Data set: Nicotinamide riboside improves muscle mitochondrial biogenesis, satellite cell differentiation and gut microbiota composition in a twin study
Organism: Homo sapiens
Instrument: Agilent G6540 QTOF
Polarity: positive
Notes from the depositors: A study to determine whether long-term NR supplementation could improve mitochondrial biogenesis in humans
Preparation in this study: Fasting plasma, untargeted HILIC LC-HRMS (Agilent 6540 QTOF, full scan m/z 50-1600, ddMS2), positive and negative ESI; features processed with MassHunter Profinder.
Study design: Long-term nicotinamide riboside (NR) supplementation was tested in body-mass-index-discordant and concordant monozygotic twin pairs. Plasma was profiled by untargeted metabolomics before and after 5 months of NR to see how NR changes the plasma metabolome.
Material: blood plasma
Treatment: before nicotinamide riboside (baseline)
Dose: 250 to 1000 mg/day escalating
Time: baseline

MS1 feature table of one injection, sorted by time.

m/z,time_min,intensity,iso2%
242.223,5.42,3.9e2,-
431.164,5.43,8.7e2,-
224.096,5.43,6.9e2,-
243.289,5.43,6.4e2,-
333.300,5.43,4.9e2,-
195.186,5.43,4.8e2,-
163.060,5.44,5.4e2,-
220.031,5.45,1.5e3,-
453.242,5.45,6.4e2,-
483.403,5.45,6.4e2,-
384.347,5.45,6.0e2,-
157.135,5.45,4.9e2,-
685.435,5.46,1.1e3,-
188.103,5.46,9.7e2,-
412.087,5.46,6.8e2,-
145.985,5.46,6.0e2,-
362.332,5.46,5.4e2,-
281.197,5.46,4.7e2,-
528.205,5.46,4.2e2,-
425.365,5.46,4.0e2,-
450.319,5.47,8.1e2,-
223.154,5.47,7.9e2,-
569.381,5.47,5.2e2,-
531.229,5.47,4.0e2,-
648.333,5.48,1.1e3,-
152.071,5.48,7.9e2,-
199.102,5.48,7.4e2,-
145.098,5.48,5.8e2,-
145.049,5.48,4.8e2,-
310.134,5.48,4.1e2,-
407.079,5.48,4.0e2,-
195.075,5.49,7.9e2,-
559.519,5.49,5.5e2,-
409.372,5.49,5.1e2,-
158.093,5.49,4.4e2,-
80.948,5.50,1.6e3,-
330.098,5.50,6.2e2,-
322.285,5.50,5.5e2,-
276.195,5.50,5.0e2,-
381.341,5.50,4.5e2,-
190.109,5.50,4.4e2,-
199.129,5.51,1.3e3,-
358.309,5.51,7.1e2,-
414.269,5.51,7.0e2,-
237.232,5.51,5.1e2,-
170.128,5.51,4.7e2,-
394.165,5.51,4.6e2,-
221.026,5.52,2.4e3,-
501.199,5.52,1.7e3,-
463.729,5.52,5.7e2,-
407.075,5.52,5.0e2,-
156.114,5.52,4.8e2,-
486.173,5.53,2.2e3,-
413.085,5.53,1.9e3,-
161.092,5.53,1.8e3,-
391.102,5.53,1.8e3,-
141.066,5.53,1.8e3,-
168.123,5.53,1.0e3,-
265.022,5.53,6.0e2,-
390.107,5.53,4.9e2,-
196.126,5.53,4.7e2,-
388.355,5.53,4.4e2,-
407.332,5.53,4.1e2,-
208.133,5.54,7.6e2,-
146.080,5.54,4.4e2,-
628.499,5.54,4.2e2,-
231.084,5.55,5.3e2,-
158.091,5.55,4.5e2,-
127.087,5.55,3.9e2,-
136.048,5.55,3.8e2,-
173.128,5.56,1.3e3,-
193.143,5.56,7.9e2,-
363.311,5.56,4.7e2,-
378.322,5.57,4.5e2,-
316.324,5.57,4.3e2,-
380.095,5.58,1.5e3,-
375.140,5.58,1.1e3,-
143.082,5.58,7.7e2,-
129.102,5.58,7.6e2,-
239.146,5.58,6.8e2,-
395.358,5.58,6.6e2,-
428.385,5.58,4.3e2,-
243.291,5.58,4.3e2,-
311.316,5.58,4.1e2,-
420.015,5.59,2.2e3,-
398.033,5.59,1.9e3,-
316.983,5.59,1.7e3,-
441.996,5.59,1.5e3,-
295.002,5.59,1.2e3,-
463.979,5.59,8.8e2,-
138.059,5.59,4.5e2,-
187.058,5.59,4.5e2,-
278.124,5.60,1.9e3,-
148.004,5.60,1.4e3,-
969.554,5.60,8.3e2,-
212.148,5.60,7.8e2,-
272.235,5.60,6.6e2,-
114.055,5.60,5.8e2,-
435.318,5.60,5.5e2,-
212.174,5.60,5.5e2,-
139.050,5.60,4.7e2,-
469.394,5.60,4.3e2,-
527.437,5.61,5.9e2,-
165.111,5.61,4.3e2,-
351.331,5.61,3.8e2,-
399.235,5.62,2.0e3,-
289.292,5.62,4.9e2,-
615.487,5.63,5.9e2,-
308.290,5.63,5.5e2,-
145.075,5.63,4.6e2,-
425.364,5.63,4.1e2,-
111.055,5.63,4.0e2,-
295.211,5.64,5.9e2,-
416.209,5.64,4.7e2,-
274.086,5.65,2.3e3,-
721.144,5.65,1.6e3,-
428.335,5.65,6.2e2,-
312.324,5.65,4.0e2,-
199.130,5.66,1.8e3,-
140.068,5.66,1.7e3,-
501.198,5.66,1.3e3,-
508.042,5.66,1.2e3,-
576.028,5.66,7.3e2,-
227.175,5.66,5.6e2,-
203.058,5.66,5.3e2,-
541.451,5.66,4.0e2,-
90.977,5.67,1.5e3,-
173.079,5.67,1.5e3,-
144.064,5.67,6.9e2,-
183.112,5.67,5.2e2,-
158.964,5.68,1.3e3,-
277.090,5.68,8.4e2,-
216.923,5.68,6.3e2,-
160.095,5.69,6.9e2,-
237.232,5.69,6.8e2,-
436.337,5.69,4.6e2,-
257.220,5.69,4.6e2,-
601.469,5.69,4.1e2,-
244.189,5.69,3.9e2,-
512.415,5.70,1.1e3,-
311.314,5.70,6.1e2,-
195.186,5.70,5.2e2,-
151.096,5.71,2.4e3,-
251.184,5.71,6.4e2,-
223.216,5.71,4.2e2,-
378.321,5.71,4.1e2,-
133.982,5.71,4.1e2,-
453.740,5.71,4.0e2,-
89.060,5.71,3.9e2,-
56.049,5.72,1.3e3,-
784.528,5.72,8.3e2,-
213.195,5.72,5.3e2,-
469.391,5.72,5.0e2,-
316.320,5.72,4.6e2,-
179.127,5.72,4.1e2,-
336.313,5.73,6.2e2,-
453.396,5.73,5.7e2,-
288.290,5.74,1.2e3,-
237.169,5.74,8.2e2,-
227.171,5.74,6.8e2,-
926.448,5.74,6.4e2,-
203.064,5.74,4.5e2,-
239.150,5.75,1.0e3,-
565.566,5.75,4.6e2,-
391.340,5.75,4.0e2,-
527.432,5.76,7.5e2,-
148.097,5.76,7.2e2,-
165.111,5.76,5.8e2,-
196.125,5.76,4.4e2,-
243.207,5.76,3.8e2,-
497.424,5.77,6.4e2,-
317.055,5.77,5.5e2,-
794.522,5.77,5.0e2,-
136.049,5.79,1.2e3,-
159.115,5.79,1.1e3,-
150.112,5.79,7.7e2,-
249.156,5.79,7.3e2,-
259.092,5.79,5.8e2,-
181.133,5.79,4.1e2,-
312.323,5.79,3.9e2,-
114.066,5.80,9.3e2,-
597.332,5.81,7.4e2,-
644.494,5.82,6.0e2,-
383.397,5.82,5.3e2,-
213.196,5.82,3.9e2,-
169.098,5.83,6.7e2,-
134.966,5.83,5.4e2,-
203.103,5.84,1.0e3,-
354.340,5.84,6.3e2,-
416.143,5.84,6.1e2,-
251.185,5.84,5.4e2,-
237.234,5.84,4.3e2,-
452.738,5.85,2.2e3,-
526.431,5.85,2.0e3,-
133.073,5.85,1.9e3,-
180.087,5.85,1.7e3,-
161.093,5.85,1.3e3,-
427.390,5.85,1.1e3,-
222.113,5.85,9.9e2,-
138.057,5.85,7.8e2,-
752.500,5.85,7.3e2,-
276.196,5.85,6.7e2,-
428.391,5.85,5.9e2,-
229.197,5.85,5.7e2,-
707.491,5.85,5.4e2,-
256.177,5.85,5.0e2,-
239.104,5.85,4.4e2,-
570.834,5.86,1.5e3,-
246.146,5.86,6.1e2,-
409.374,5.86,3.9e2,-
359.132,5.87,2.2e3,-
337.149,5.87,1.3e3,-
211.106,5.87,1.3e3,-
245.948,5.87,1.2e3,-
114.055,5.87,7.2e2,-
201.983,5.87,5.4e2,-
209.138,5.87,3.9e2,-
577.322,5.88,1.6e3,-
142.097,5.88,5.2e2,-
513.419,5.88,5.1e2,-
193.145,5.88,5.1e2,-
336.316,5.88,5.0e2,-
114.091,5.88,4.4e2,-
333.298,5.88,4.2e2,-
395.171,5.88,3.9e2,-
571.461,5.89,5.9e2,-
210.160,5.89,5.3e2,-
198.088,5.90,1.7e3,-
791.509,5.90,6.7e2,-
227.172,5.90,6.0e2,-
439.382,5.91,8.0e2,-
173.030,5.91,7.0e2,-
76.039,5.91,5.8e2,-
381.338,5.91,5.0e2,-
237.232,5.91,4.9e2,-
137.071,5.91,3.9e2,-
247.093,5.92,2.4e3,-
285.297,5.92,4.5e2,-
288.290,5.93,1.3e3,-
158.153,5.93,5.4e2,-
295.213,5.93,5.1e2,-
223.987,5.93,4.2e2,-
282.279,5.93,4.0e2,-
226.159,5.94,8.6e2,-
155.082,5.94,6.2e2,-
269.161,5.95,1.3e3,-
261.145,5.95,9.5e2,-
906.406,5.95,8.4e2,-
227.176,5.95,7.8e2,-
395.358,5.95,6.8e2,-
928.381,5.95,6.0e2,-
309.227,5.95,5.7e2,-
557.441,5.95,4.2e2,-
152.118,5.95,4.2e2,-
424.363,5.96,1.4e3,-
310.311,5.97,1.8e3,-
164.030,5.98,1.3e3,-
198.159,5.98,1.1e3,-
146.081,5.98,1.0e3,-
571.452,5.98,5.8e2,-
316.321,5.98,4.9e2,-
162.077,5.98,3.8e2,-
56.049,5.99,1.7e3,-
199.129,5.99,9.4e2,-
537.534,5.99,9.3e2,-
189.087,5.99,7.4e2,-
217.119,5.99,6.8e2,-
203.114,5.99,4.5e2,-
413.265,5.99,4.4e2,-
212.144,6.00,6.3e2,-
322.284,6.00,5.9e2,-
336.314,6.00,4.9e2,-
628.499,6.00,4.9e2,-
572.235,6.00,4.4e2,-
157.133,6.00,4.4e2,-
276.198,6.01,6.7e2,-
289.292,6.01,4.3e2,-
112.075,6.01,4.2e2,-
197.090,6.02,2.0e3,-
537.539,6.02,8.6e2,-
162.113,6.02,7.6e2,-
165.111,6.02,5.6e2,-
129.102,6.03,1.0e3,-
272.232,6.03,6.8e2,-
90.935,6.03,4.5e2,-
139.050,6.03,4.4e2,-
178.106,6.04,4.7e2,-
675.676,6.04,4.1e2,-
244.129,6.05,1.9e3,-
157.170,6.05,1.4e3,-
377.325,6.05,6.7e2,-
336.320,6.05,6.6e2,-
571.460,6.05,4.9e2,-
156.113,6.06,5.2e2,-
376.161,6.07,1.1e3,-
312.325,6.07,6.1e2,-
615.487,6.07,5.0e2,-
257.222,6.07,4.8e2,-
223.151,6.07,3.9e2,-
284.295,6.08,1.5e3,-
605.835,6.08,1.4e3,-
394.165,6.08,8.1e2,-
114.091,6.08,4.0e2,-
483.407,6.09,1.1e3,-
204.134,6.09,9.0e2,-
276.196,6.09,7.6e2,-
266.222,6.09,5.7e2,-
139.050,6.09,5.1e2,-
237.169,6.09,5.0e2,-
182.984,6.09,4.3e2,-
469.388,6.09,4.0e2,-
209.138,6.10,4.3e2,-
195.185,6.10,3.9e2,-
382.379,6.11,1.5e3,-
171.076,6.11,7.8e2,-
184.071,6.11,7.6e2,-
203.111,6.11,6.7e2,-
181.135,6.11,4.1e2,-
380.337,6.12,1.1e3,-
162.113,6.12,6.7e2,-
413.270,6.12,6.3e2,-
143.154,6.12,6.1e2,-
367.150,6.13,1.5e3,-
287.244,6.13,1.1e3,-
383.398,6.13,9.4e2,-
435.322,6.13,7.2e2,-
428.382,6.13,5.5e2,-
658.511,6.13,5.4e2,-
171.150,6.13,5.3e2,-
708.505,6.13,5.1e2,-
208.131,6.13,5.1e2,-
317.054,6.14,5.6e2,-
279.161,6.14,3.9e2,-
663.453,6.15,1.2e3,-
130.159,6.16,1.9e3,-
152.037,6.16,1.4e3,-
193.142,6.16,7.8e2,-
88.039,6.16,7.6e2,-
516.183,6.17,1.8e3,-
90.935,6.18,5.3e2,-
316.322,6.18,4.0e2,-
122.054,6.19,8.5e2,-
428.337,6.19,5.2e2,-
116.070,6.19,4.3e2,-
125.107,6.20,1.8e3,-
339.345,6.20,1.4e3,-
227.174,6.20,8.5e2,-
180.086,6.20,7.9e2,-
436.341,6.20,7.5e2,-
311.313,6.20,6.9e2,-
223.990,6.20,6.2e2,-
565.566,6.20,5.5e2,-
237.233,6.20,5.0e2,-
167.013,6.20,5.0e2,-
679.511,6.20,4.8e2,-
538.537,6.20,4.7e2,-
138.058,6.21,5.0e2,-
584.473,6.22,7.0e2,-
282.277,6.22,5.5e2,-
125.986,6.22,5.1e2,-
272.233,6.23,7.6e2,-
157.133,6.23,5.0e2,-
162.076,6.24,1.0e3,-
309.297,6.24,3.9e2,-
707.498,6.24,3.9e2,-
173.092,6.25,6.0e2,-
497.800,6.25,5.6e2,-
364.341,6.26,9.2e2,-
251.184,6.26,6.0e2,-
312.327,6.26,5.7e2,-
103.050,6.26,4.1e2,-
111.091,6.26,4.0e2,-
199.130,6.27,6.9e2,-
428.381,6.27,4.3e2,-
931.442,6.28,5.4e2,-
513.419,6.28,4.9e2,-
359.093,6.29,1.0e3,-
416.149,6.29,6.0e2,-
365.105,6.30,2.4e3,-
478.037,6.30,2.4e3,-
184.145,6.30,2.3e3,-
342.062,6.30,2.3e3,-
347.065,6.30,1.7e3,-
159.150,6.30,1.1e3,-
809.522,6.30,8.7e2,-
346.059,6.30,8.3e2,-
230.119,6.30,5.7e2,-
537.097,6.30,5.4e2,-
129.066,6.30,5.2e2,-
191.114,6.31,2.3e3,-
198.127,6.31,2.2e3,-
315.127,6.31,2.1e3,-
477.161,6.31,2.0e3,-
492.125,6.31,1.7e3,-
331.092,6.31,1.5e3,-
152.032,6.31,1.5e3,-
369.046,6.31,1.3e3,-
510.115,6.31,1.2e3,-
514.107,6.31,1.2e3,-
151.048,6.31,1.1e3,-
